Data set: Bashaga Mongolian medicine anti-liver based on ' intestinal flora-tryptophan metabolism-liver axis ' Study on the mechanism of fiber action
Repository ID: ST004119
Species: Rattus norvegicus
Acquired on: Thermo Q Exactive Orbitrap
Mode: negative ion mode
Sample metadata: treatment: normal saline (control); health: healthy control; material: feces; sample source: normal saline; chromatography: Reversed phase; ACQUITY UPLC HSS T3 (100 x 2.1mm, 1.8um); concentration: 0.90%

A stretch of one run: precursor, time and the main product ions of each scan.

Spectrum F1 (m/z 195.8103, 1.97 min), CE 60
strong (>30%): 103.9189
medium (5-30%): 61.9870
weak (<5%): 104.9193

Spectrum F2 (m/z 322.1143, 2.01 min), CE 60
strong (>30%): 61.9869 143.8737 122.1574 138.0030 70.0708

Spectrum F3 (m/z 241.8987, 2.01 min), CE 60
strong (>30%): 103.9188
medium (5-30%): 61.9869
weak (<5%): 104.9192

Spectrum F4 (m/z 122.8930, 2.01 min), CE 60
strong (>30%): 87.9239
medium (5-30%): 63.3909 121.3287 116.8251 76.4634 56.2937

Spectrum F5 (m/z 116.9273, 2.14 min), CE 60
strong (>30%): 99.9244
medium (5-30%): 116.9272 100.9246
weak (<5%): 92.3423

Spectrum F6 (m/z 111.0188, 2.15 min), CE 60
strong (>30%): 111.0187
medium (5-30%): 68.0128 103.0156 67.0284 55.9665

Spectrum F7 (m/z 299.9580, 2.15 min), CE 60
strong (>30%): 71.9092 253.1089 63.0043 96.9582

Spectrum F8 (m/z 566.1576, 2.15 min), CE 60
strong (>30%): 61.9870
medium (5-30%): 339.0778 365.2917 217.0055
weak (<5%): 79.8690

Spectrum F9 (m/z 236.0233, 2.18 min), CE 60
strong (>30%): 80.9638 79.9560 87.9239
medium (5-30%): 87.0877 123.1187 58.9574 135.9474

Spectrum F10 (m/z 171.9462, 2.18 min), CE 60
strong (>30%): 99.9246 61.9869
medium (5-30%): 92.3409 92.0220 62.6252 51.4970 50.6450

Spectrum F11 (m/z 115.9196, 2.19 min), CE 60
strong (>30%): 99.9244
weak (<5%): 97.9299

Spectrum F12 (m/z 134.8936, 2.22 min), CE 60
strong (>30%): 107.0350 92.0242
medium (5-30%): 65.0130 58.9808

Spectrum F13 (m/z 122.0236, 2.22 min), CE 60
strong (>30%): 78.9019 59.6130 74.3424 70.2749 59.9007 51.7715

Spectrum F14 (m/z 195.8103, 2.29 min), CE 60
strong (>30%): 103.9189
medium (5-30%): 61.9869
weak (<5%): 104.9193

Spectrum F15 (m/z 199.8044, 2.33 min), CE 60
strong (>30%): 61.9868 114.9504
medium (5-30%): 92.3422 129.4316 152.8630 117.2102 79.5524 121.1718 106.2041 60.5308 101.4656 62.5603 56.3287

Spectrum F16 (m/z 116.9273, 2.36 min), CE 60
strong (>30%): 99.9244
medium (5-30%): 116.9272 100.9245

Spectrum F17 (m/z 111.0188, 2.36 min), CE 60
strong (>30%): 79.5453 86.7324 60.5252

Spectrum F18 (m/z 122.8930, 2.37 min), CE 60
strong (>30%): 87.9239
medium (5-30%): 102.9035 53.1791

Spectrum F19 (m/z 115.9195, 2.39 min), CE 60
strong (>30%): 99.9244
weak (<5%): 97.9298 115.9194

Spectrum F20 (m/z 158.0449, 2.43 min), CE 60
strong (>30%): 96.0441 82.0284
medium (5-30%): 128.0342
weak (<5%): 81.0206 141.8903 99.8642

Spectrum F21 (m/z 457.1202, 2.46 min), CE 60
strong (>30%): 75.0073
medium (5-30%): 59.0124 71.0126 61.9870 110.1282 82.8842 245.0260 179.0724

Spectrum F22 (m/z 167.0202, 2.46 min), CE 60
strong (>30%): 79.9558 69.0079
medium (5-30%): 96.0190 108.0440

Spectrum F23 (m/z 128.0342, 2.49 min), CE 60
strong (>30%): 92.3424 75.7564 102.6881 69.9470 122.1078 104.9939 53.0990

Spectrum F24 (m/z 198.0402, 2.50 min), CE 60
strong (>30%): 65.0019 94.0285 124.0394
medium (5-30%): 61.9869 152.0342 114.9499 79.9556 66.0331 98.1322

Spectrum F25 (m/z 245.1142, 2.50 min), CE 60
strong (>30%): 79.9559 80.9637
medium (5-30%): 78.9577 65.9099 95.9993

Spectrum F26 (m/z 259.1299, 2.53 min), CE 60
strong (>30%): 80.9636 79.9558 207.1696 149.9550 115.9245

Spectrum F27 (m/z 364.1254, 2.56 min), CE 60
strong (>30%): 80.9636 79.9558
medium (5-30%): 59.0124 61.9868 190.1686 63.0057 63.9006

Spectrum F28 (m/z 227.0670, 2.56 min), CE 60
strong (>30%): 108.0443 96.9585 79.9560
medium (5-30%): 107.0365 94.0283 65.9092

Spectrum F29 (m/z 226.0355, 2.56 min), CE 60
strong (>30%): 108.0442 120.0441 107.0361
medium (5-30%): 79.9558 96.0499 57.0781 57.0883

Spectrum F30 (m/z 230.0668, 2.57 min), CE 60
strong (>30%): 79.9558
medium (5-30%): 59.0124 87.9244 116.1425 62.9556
